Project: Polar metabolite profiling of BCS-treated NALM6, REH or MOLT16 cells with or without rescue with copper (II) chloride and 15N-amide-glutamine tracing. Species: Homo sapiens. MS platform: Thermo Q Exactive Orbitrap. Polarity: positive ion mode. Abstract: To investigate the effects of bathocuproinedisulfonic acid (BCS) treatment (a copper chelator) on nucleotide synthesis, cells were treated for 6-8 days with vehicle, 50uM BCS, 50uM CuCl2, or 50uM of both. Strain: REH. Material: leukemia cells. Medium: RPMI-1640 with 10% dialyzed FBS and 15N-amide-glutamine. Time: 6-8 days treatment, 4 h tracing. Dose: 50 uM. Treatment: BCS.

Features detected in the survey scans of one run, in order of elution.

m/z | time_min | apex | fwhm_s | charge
112.087 | 10.66 | 2.1e5 | 54 | -
248.087 | 10.66 | 1.9e5 | 19 | -
145.050 | 10.66 | 1.7e5 | 13 | -
260.052 | 10.66 | 1.3e5 | 10 | -
188.069 | 10.66 | 1.1e5 | 15 | -
261.036 | 10.66 | 9.4e4 | 7 | -
252.993 | 10.66 | 9.3e4 | 10 | -
347.058 | 10.68 | 2.0e5 | 21 | -
357.054 | 10.68 | 1.9e5 | 10 | -
146.165 | 10.68 | 1.7e5 | 35 | -
158.165 | 10.68 | 1.1e5 | 31 | -
280.065 | 10.71 | 2.8e5 | 22 | -
288.118 | 10.71 | 2.1e5 | 34 | -
390.102 | 10.71 | 2.1e5 | 34 | -
342.101 | 10.71 | 1.2e5 | 37 | -
110.071 | 10.71 | 1.0e5 | 31 | -
164.085 | 10.71 | 9.4e4 | 16 | -
147.092 | 10.71 | 8.6e4 | 19 | -
595.202 | 10.73 | 7.4e5 | 13 | 1
626.117 | 10.73 | 1.9e5 | 16 | -
245.056 | 10.73 | 1.6e5 | 13 | -
150.128 | 10.73 | 1.3e5 | 182 | -
166.066 | 10.73 | 1.3e5 | 40 | -
317.047 | 10.73 | 1.1e5 | 19 | -
295.076 | 10.76 | 3.5e5 | 15 | -
383.118 | 10.76 | 1.4e5 | 13 | -
134.027 | 10.76 | 1.2e5 | 13 | -
336.139 | 10.78 | 1.7e5 | 15 | -
320.079 | 10.78 | 1.3e5 | 18 | -
507.103 | 10.78 | 1.2e5 | 15 | -
318.128 | 10.78 | 1.2e5 | 19 | -
495.110 | 10.78 | 1.0e5 | 10 | -
472.130 | 10.78 | 1.0e5 | 27 | -
88.022 | 10.78 | 9.8e4 | 19 | -
667.121 | 10.78 | 9.7e4 | 7 | -
626.029 | 10.78 | 7.9e4 | 13 | -
289.066 | 10.81 | 2.3e5 | 22 | -
430.108 | 10.81 | 2.2e5 | 27 | -
274.081 | 10.81 | 2.0e5 | 21 | -
342.042 | 10.81 | 2.0e5 | 37 | -
467.115 | 10.81 | 1.1e5 | 13 | -
294.128 | 10.81 | 7.6e4 | 7 | -
95.061 | 10.83 | 4.9e5 | 44 | -
277.079 | 10.83 | 2.5e5 | 15 | -
392.128 | 10.83 | 1.4e5 | 15 | -
150.998 | 10.83 | 1.1e5 | 13 | -
447.067 | 10.83 | 9.8e4 | 10 | -
517.130 | 10.83 | 9.5e4 | 18 | -
385.026 | 10.86 | 3.2e5 | 13 | -
164.103 | 10.86 | 1.8e5 | 22 | -
599.996 | 10.86 | 1.5e5 | 31 | -
313.029 | 10.88 | 5.0e5 | 16 | -
389.129 | 10.88 | 2.4e5 | 13 | -
302.242 | 10.88 | 1.1e5 | 31 | -
602.956 | 10.88 | 1.1e5 | 22 | -
464.234 | 10.88 | 1.0e5 | 10 | -
299.036 | 10.88 | 8.1e4 | 9 | -
277.054 | 10.91 | 1.3e5 | 18 | -
190.050 | 10.91 | 1.1e5 | 491 | -
249.084 | 10.91 | 9.4e4 | 13 | -
362.068 | 10.93 | 4.0e5 | 13 | -
279.081 | 10.93 | 1.6e5 | 27 | -
467.100 | 10.93 | 1.3e5 | 13 | -
161.056 | 10.93 | 1.3e5 | 19 | -
566.127 | 10.93 | 9.7e4 | 18 | -
484.129 | 10.96 | 4.8e5 | 21 | 1
318.092 | 10.96 | 3.6e5 | 19 | -
385.086 | 10.96 | 2.5e5 | 15 | -
346.075 | 10.96 | 1.4e5 | 34 | -
291.047 | 10.96 | 1.4e5 | 12 | -
476.115 | 10.96 | 1.1e5 | 15 | -
403.097 | 10.96 | 1.0e5 | 37 | -
322.112 | 10.96 | 8.1e4 | 13 | -
318.080 | 10.98 | 5.1e5 | 18 | -
346.123 | 10.98 | 4.5e5 | 15 | -
288.082 | 10.98 | 1.4e5 | 12 | -
323.079 | 10.98 | 1.1e5 | 29 | -
281.037 | 10.98 | 9.2e4 | 7 | -
178.123 | 10.98 | 7.7e4 | 28 | -
236.076 | 11.01 | 5.0e5 | 22 | -
389.080 | 11.01 | 4.6e5 | 19 | -
363.102 | 11.01 | 1.0e5 | 24 | -
200.184 | 11.01 | 1.0e5 | 34 | -
448.119 | 11.03 | 9.3e5 | 18 | 1
385.037 | 11.03 | 1.2e5 | 15 | -
154.098 | 11.03 | 1.2e5 | 53 | -
415.118 | 11.03 | 9.9e4 | 9 | -
240.050 | 11.03 | 7.8e4 | 10 | -
364.097 | 11.05 | 4.6e5 | 54 | -
366.101 | 11.05 | 4.4e5 | 16 | -
274.055 | 11.05 | 3.6e5 | 19 | -
239.066 | 11.05 | 3.3e5 | 23 | -
292.065 | 11.05 | 2.3e5 | 28 | -
376.097 | 11.05 | 1.9e5 | 19 | -
322.095 | 11.05 | 1.3e5 | 13 | -
460.203 | 11.05 | 1.3e5 | 126 | -
204.087 | 11.05 | 1.2e5 | 7 | -
216.087 | 11.05 | 1.2e5 | 19 | -
258.079 | 11.05 | 1.1e5 | 12 | -
289.054 | 11.05 | 1.1e5 | 6 | -
380.081 | 11.05 | 1.1e5 | 25 | -
295.084 | 11.05 | 1.1e5 | 12 | -
297.100 | 11.05 | 9.7e4 | 12 | -
368.099 | 11.05 | 8.9e4 | 30 | -
175.072 | 11.05 | 8.7e4 | 10 | -
304.065 | 11.08 | 9.0e5 | 18 | 1
349.086 | 11.08 | 7.6e5 | 21 | 1
348.055 | 11.08 | 6.9e5 | 18 | 1
331.076 | 11.08 | 6.7e5 | 21 | 1
589.009 | 11.08 | 4.6e5 | 16 | -
282.081 | 11.08 | 4.2e5 | 16 | -
229.045 | 11.08 | 3.4e5 | 13 | -
437.091 | 11.08 | 2.8e5 | 37 | -
479.114 | 11.08 | 2.1e5 | 21 | -
336.103 | 11.08 | 1.9e5 | 37 | -
424.108 | 11.08 | 1.8e5 | 34 | -
213.087 | 11.08 | 1.8e5 | 26 | -
370.096 | 11.08 | 1.8e5 | 52 | -
139.018 | 11.08 | 1.6e5 | 34 | -
746.096 | 11.08 | 1.5e5 | 13 | -
312.091 | 11.08 | 1.5e5 | 21 | -
335.059 | 11.08 | 1.5e5 | 16 | -
137.071 | 11.08 | 1.4e5 | 41 | -
452.103 | 11.08 | 1.3e5 | 31 | -
190.071 | 11.08 | 1.3e5 | 27 | -
406.097 | 11.08 | 1.2e5 | 40 | -
228.050 | 11.08 | 1.2e5 | 43 | -
398.092 | 11.08 | 1.2e5 | 26 | -
305.060 | 11.08 | 1.2e5 | 9 | -
327.007 | 11.08 | 1.1e5 | 500 | -
190.108 | 11.08 | 1.1e5 | 221 | -
290.240 | 11.08 | 1.0e5 | 47 | -
333.092 | 11.08 | 1.0e5 | 15 | -
153.066 | 11.08 | 9.0e4 | 26 | -
241.067 | 11.08 | 7.8e4 | 15 | -
129.103 | 11.08 | 7.7e4 | 31 | -
405.008 | 11.10 | 6.5e5 | 13 | -
584.088 | 11.10 | 5.2e5 | 13 | -
288.070 | 11.10 | 4.4e5 | 21 | -
423.032 | 11.10 | 4.1e5 | 18 | -
338.071 | 11.10 | 4.0e5 | 40 | -
180.051 | 11.10 | 3.6e5 | 12 | -
213.099 | 11.10 | 3.0e5 | 94 | -
759.969 | 11.10 | 2.6e5 | 18 | -
214.091 | 11.10 | 2.5e5 | 211 | -
591.004 | 11.10 | 2.1e5 | 18 | -
590.040 | 11.10 | 1.8e5 | 15 | -
422.035 | 11.10 | 1.8e5 | 21 | -
426.089 | 11.10 | 1.7e5 | 19 | -
547.001 | 11.10 | 1.6e5 | 15 | -
551.954 | 11.10 | 1.4e5 | 16 | -
410.072 | 11.10 | 1.2e5 | 13 | -
385.134 | 11.10 | 1.1e5 | 9 | -
753.965 | 11.10 | 1.1e5 | 15 | -
256.263 | 11.10 | 9.7e4 | 275 | -
176.056 | 11.10 | 9.3e4 | 12 | -
130.159 | 11.10 | 9.1e4 | 122 | -
298.056 | 11.10 | 8.7e4 | 12 | -
216.050 | 11.10 | 8.4e4 | 13 | -
266.134 | 11.10 | 7.9e4 | 18 | -
358.123 | 11.10 | 7.9e4 | 18 | -
303.081 | 11.13 | 6.5e5 | 21 | -
275.039 | 11.13 | 3.7e5 | 13 | -
310.076 | 11.13 | 3.5e5 | 37 | -
408.078 | 11.13 | 3.2e5 | 12 | -
258.060 | 11.13 | 2.8e5 | 28 | -
461.103 | 11.13 | 2.0e5 | 15 | -
97.029 | 11.13 | 1.7e5 | 15 | -
348.091 | 11.13 | 1.5e5 | 34 | -
261.060 | 11.13 | 1.4e5 | 23 | -
436.106 | 11.13 | 1.3e5 | 26 | -
430.029 | 11.13 | 1.2e5 | 26 | -
194.085 | 11.13 | 1.1e5 | 159 | -
244.044 | 11.13 | 1.1e5 | 15 | -
536.118 | 11.13 | 1.0e5 | 13 | -
364.086 | 11.13 | 9.2e4 | 21 | -
81.999 | 11.13 | 8.3e4 | 7 | -
494.126 | 11.13 | 8.2e4 | 24 | -
334.076 | 11.15 | 6.0e5 | 49 | -
442.062 | 11.15 | 5.4e5 | 26 | -
191.019 | 11.15 | 1.5e5 | 12 | -
590.011 | 11.15 | 1.4e5 | 12 | -
270.102 | 11.15 | 1.1e5 | 248 | -
376.086 | 11.15 | 1.1e5 | 52 | -
276.089 | 11.15 | 9.6e4 | 16 | -
328.076 | 11.15 | 9.3e4 | 18 | -
310.110 | 11.15 | 9.2e4 | 96 | -
314.107 | 11.18 | 6.8e5 | 21 | -
222.061 | 11.18 | 2.3e5 | 22 | -
252.071 | 11.18 | 2.2e5 | 21 | -
533.964 | 11.18 | 1.9e5 | 18 | -
200.041 | 11.18 | 1.4e5 | 18 | -
627.946 | 11.18 | 1.4e5 | 16 | -
268.066 | 11.18 | 1.3e5 | 16 | -
761.964 | 11.18 | 1.3e5 | 18 | -
721.503 | 11.18 | 1.3e5 | 123 | -
441.065 | 11.18 | 1.2e5 | 25 | -
476.101 | 11.18 | 1.1e5 | 7 | -
287.039 | 11.18 | 1.1e5 | 15 | -
137.059 | 11.18 | 8.2e4 | 15 | -
128.071 | 11.18 | 8.1e4 | 9 | -
246.985 | 11.20 | 6.8e5 | 38 | -
138.056 | 11.20 | 6.5e5 | 35 | -
352.086 | 11.20 | 4.5e5 | 74 | -
348.069 | 11.20 | 2.8e5 | 19 | -
130.032 | 11.20 | 1.2e5 | 7 | -
377.165 | 11.20 | 1.0e5 | 43 | -
198.149 | 11.20 | 9.7e4 | 460 | -
178.033 | 11.20 | 9.5e4 | 7 | -
274.014 | 11.22 | 6.8e5 | 13 | -
308.063 | 11.22 | 4.3e5 | 23 | -
158.027 | 11.22 | 4.3e5 | 12 | -
195.977 | 11.22 | 2.2e5 | 13 | -
403.037 | 11.22 | 1.2e5 | 26 | -
178.951 | 11.22 | 1.2e5 | 12 | -
466.029 | 11.22 | 1.1e5 | 66 | -
403.144 | 11.22 | 9.4e4 | 12 | -
438.123 | 11.22 | 8.9e4 | 10 | -
394.108 | 11.22 | 8.3e4 | 34 | -
137.065 | 11.22 | 8.1e4 | 21 | -
277.066 | 11.25 | 3.7e5 | 28 | -
370.078 | 11.25 | 2.8e5 | 22 | -
317.060 | 11.25 | 2.7e5 | 19 | -
428.105 | 11.25 | 2.2e5 | 13 | -
343.038 | 11.25 | 1.9e5 | 22 | -
422.092 | 11.25 | 1.2e5 | 56 | -
311.053 | 11.25 | 1.1e5 | 21 | -
364.065 | 11.25 | 1.1e5 | 13 | -
407.128 | 11.25 | 1.1e5 | 23 | -
406.096 | 11.25 | 8.4e4 | 44 | -
335.071 | 11.27 | 6.3e5 | 13 | 1
260.196 | 11.27 | 1.7e5 | 18 | -
416.081 | 11.27 | 8.4e4 | 18 | -
304.076 | 11.27 | 8.3e4 | 9 | -
387.063 | 11.30 | 6.7e5 | 37 | 1
382.077 | 11.30 | 2.9e5 | 22 | -
261.036 | 11.30 | 1.4e5 | 12 | -
311.061 | 11.30 | 1.3e5 | 29 | -
333.056 | 11.30 | 1.1e5 | 13 | -
295.995 | 11.30 | 9.9e4 | 9 | -
251.087 | 11.32 | 3.8e5 | 21 | -
243.026 | 11.32 | 3.5e5 | 12 | -
134.045 | 11.32 | 2.8e5 | 15 | -
362.082 | 11.32 | 2.2e5 | 24 | -
178.048 | 11.32 | 2.0e5 | 12 | -
234.041 | 11.32 | 1.5e5 | 49 | -
399.068 | 11.32 | 1.1e5 | 12 | -
302.049 | 11.32 | 1.1e5 | 43 | -
283.018 | 11.32 | 9.3e4 | 7 | -
469.000 | 11.32 | 8.3e4 | 19 | -
363.066 | 11.35 | 3.9e5 | 16 | -
359.069 | 11.35 | 3.4e5 | 16 | -
319.112 | 11.35 | 2.4e5 | 16 | -
211.035 | 11.35 | 1.8e5 | 13 | -
200.030 | 11.35 | 1.5e5 | 10 | -
260.052 | 11.35 | 9.4e4 | 9 | -
368.061 | 11.35 | 9.3e4 | 12 | -
230.077 | 11.35 | 9.2e4 | 15 | -
206.114 | 11.37 | 4.5e5 | 34 | -
181.025 | 11.37 | 1.8e5 | 12 | -
199.036 | 11.37 | 1.2e5 | 12 | -
480.098 | 11.37 | 7.7e4 | 40 | -
391.043 | 11.40 | 5.4e5 | 16 | 1
269.037 | 11.40 | 3.7e5 | 13 | -
212.067 | 11.40 | 2.0e5 | 18 | -
462.992 | 11.40 | 1.3e5 | 32 | -
382.108 | 11.40 | 8.9e4 | 39 | -
371.072 | 11.40 | 7.7e4 | 19 | -
155.082 | 11.42 | 2.5e5 | 27 | -
447.018 | 11.42 | 2.4e5 | 40 | -
395.998 | 11.42 | 1.7e5 | 16 | -
330.042 | 11.42 | 8.1e4 | 12 | -
470.080 | 11.45 | 5.8e5 | 15 | -
365.069 | 11.45 | 3.6e5 | 15 | -
360.113 | 11.45 | 3.4e5 | 13 | -
307.065 | 11.45 | 2.3e5 | 12 | -
243.143 | 11.45 | 1.8e5 | 16 | -
381.042 | 11.45 | 1.1e5 | 10 | -
262.056 | 11.45 | 1.1e5 | 47 | -
477.098 | 11.45 | 9.9e4 | 34 | -
289.055 | 11.45 | 7.7e4 | 13 | -
177.087 | 11.47 | 2.5e5 | 22 | -
471.076 | 11.47 | 2.1e5 | 15 | -
168.029 | 11.47 | 1.3e5 | 24 | -
550.054 | 11.47 | 9.0e4 | 12 | -
243.049 | 11.47 | 8.9e4 | 7 | -
160.133 | 11.47 | 8.4e4 | 427 | -
251.068 | 11.47 | 8.0e4 | 53 | -
343.052 | 11.49 | 4.1e5 | 13 | -
494.057 | 11.49 | 2.4e5 | 15 | -
202.035 | 11.49 | 2.3e5 | 15 | -
329.045 | 11.49 | 1.8e5 | 45 | -
187.001 | 11.49 | 1.0e5 | 16 | -
280.113 | 11.49 | 8.9e4 | 22 | -
242.641 | 11.52 | 7.2e5 | 16 | -
350.154 | 11.52 | 5.7e5 | 13 | -
290.145 | 11.52 | 1.7e5 | 15 | -
287.086 | 11.52 | 1.3e5 | 16 | -
355.097 | 11.52 | 1.3e5 | 31 | -
441.079 | 11.52 | 1.2e5 | 37 | -
363.150 | 11.52 | 1.1e5 | 12 | -
484.276 | 11.52 | 1.1e5 | 13 | -
183.040 | 11.52 | 8.6e4 | 40 | -
470.113 | 11.54 | 1.5e5 | 46 | -
495.110 | 11.54 | 1.4e5 | 47 | -
335.080 | 11.54 | 8.1e4 | 34 | -
229.045 | 11.57 | 1.0e6 | 36 | -
189.051 | 11.57 | 6.3e5 | 52 | -
636.226 | 11.57 | 6.2e5 | 13 | 1
207.061 | 11.57 | 5.1e5 | 56 | -
327.102 | 11.57 | 1.3e5 | 39 | -
334.984 | 11.57 | 1.1e5 | 24 | -
475.068 | 11.57 | 8.8e4 | 18 | -
446.034 | 11.57 | 8.6e4 | 21 | -
318.091 | 11.57 | 8.4e4 | 13 | -
252.993 | 11.59 | 4.0e5 | 49 | -
645.129 | 11.59 | 3.8e5 | 15 | 1
482.997 | 11.59 | 1.1e5 | 24 | -
301.052 | 11.59 | 9.2e4 | 13 | -
330.028 | 11.62 | 2.0e5 | 34 | -
251.027 | 11.62 | 1.7e5 | 16 | -
507.091 | 11.62 | 9.4e4 | 13 | -
143.040 | 11.62 | 8.6e4 | 37 | -
181.009 | 11.64 | 4.7e5 | 28 | -
451.119 | 11.64 | 3.5e5 | 22 | -
361.087 | 11.64 | 3.0e5 | 25 | -
425.105 | 11.64 | 1.1e5 | 24 | -
513.120 | 11.64 | 1.1e5 | 39 | -
246.001 | 11.67 | 7.3e5 | 34 | -
261.036 | 11.67 | 1.8e5 | 13 | -
146.165 | 11.67 | 1.4e5 | 50 | -
512.047 | 11.67 | 8.3e4 | 12 | -
340.078 | 11.69 | 3.2e5 | 12 | -
290.097 | 11.69 | 1.7e5 | 22 | -
395.083 | 11.69 | 8.5e4 | 7 | -
346.087 | 11.72 | 5.0e5 | 19 | -
336.091 | 11.72 | 2.1e5 | 22 | -
469.129 | 11.72 | 2.1e5 | 19 | -
425.083 | 11.72 | 2.0e5 | 21 | -
410.139 | 11.72 | 1.2e5 | 21 | -
230.048 | 11.72 | 1.1e5 | 28 | -
333.042 | 11.72 | 1.0e5 | 19 | -
407.092 | 11.72 | 8.7e4 | 25 | -
405.074 | 11.74 | 1.5e5 | 19 | -
275.050 | 11.74 | 1.3e5 | 15 | -
434.091 | 11.74 | 1.3e5 | 19 | -
267.118 | 11.74 | 1.2e5 | 46 | -
437.104 | 11.74 | 1.2e5 | 25 | -
345.055 | 11.74 | 7.6e4 | 18 | -
216.050 | 11.77 | 9.1e5 | 12 | -
260.039 | 11.77 | 7.0e5 | 13 | 1
386.080 | 11.77 | 3.8e5 | 13 | -
249.108 | 11.77 | 2.4e5 | 13 | -
211.019 | 11.77 | 2.1e5 | 22 | -
255.008 | 11.77 | 1.8e5 | 22 | -
247.092 | 11.77 | 1.7e5 | 13 | -
427.099 | 11.77 | 1.3e5 | 30 | -
274.066 | 11.77 | 1.1e5 | 10 | -
410.092 | 11.77 | 1.1e5 | 18 | -
740.009 | 11.77 | 1.0e5 | 13 | -
635.139 | 11.77 | 9.2e4 | 16 | -
381.076 | 11.77 | 7.6e4 | 54 | -
238.038 | 11.79 | 5.2e5 | 10 | -
383.092 | 11.79 | 5.1e5 | 27 | 1
598.000 | 11.79 | 4.0e5 | 21 | 1
174.998 | 11.79 | 3.3e5 | 19 | -
231.097 | 11.79 | 3.2e5 | 12 | -
320.107 | 11.79 | 3.0e5 | 15 | -
302.097 | 11.79 | 2.5e5 | 13 | -
360.052 | 11.79 | 2.3e5 | 30 | -
467.025 | 11.79 | 1.4e5 | 30 | -
413.083 | 11.79 | 1.3e5 | 15 | -
193.009 | 11.79 | 1.3e5 | 21 | -
448.050 | 11.79 | 1.2e5 | 7 | -
613.155 | 11.82 | 8.8e5 | 16 | 1
319.076 | 11.82 | 5.5e5 | 19 | 1
233.026 | 11.82 | 5.1e5 | 12 | -
162.040 | 11.82 | 2.6e5 | 71 | -
443.094 | 11.82 | 2.5e5 | 16 | -
337.000 | 11.82 | 1.7e5 | 15 | -
264.082 | 11.82 | 1.3e5 | 7 | -
268.066 | 11.82 | 1.3e5 | 19 | -
467.114 | 11.82 | 1.3e5 | 71 | -
332.044 | 11.82 | 1.3e5 | 13 | -
566.027 | 11.82 | 1.1e5 | 19 | -
487.028 | 11.82 | 9.8e4 | 15 | -
126.019 | 11.82 | 8.7e4 | 31 | -
186.040 | 11.82 | 7.8e4 | 24 | -
272.087 | 11.82 | 7.6e4 | 7 | -
231.061 | 11.84 | 9.5e5 | 49 | 1
244.045 | 11.84 | 6.3e5 | 13 | -
147.029 | 11.84 | 6.1e5 | 48 | -
172.024 | 11.84 | 2.2e5 | 33 | -
129.018 | 11.84 | 2.1e5 | 49 | -
337.076 | 11.84 | 2.1e5 | 116 | -
261.071 | 11.84 | 1.7e5 | 16 | -
144.029 | 11.84 | 1.4e5 | 77 | -
240.050 | 11.84 | 1.3e5 | 13 | -
616.159 | 11.84 | 1.2e5 | 18 | -
226.035 | 11.84 | 1.1e5 | 13 | -
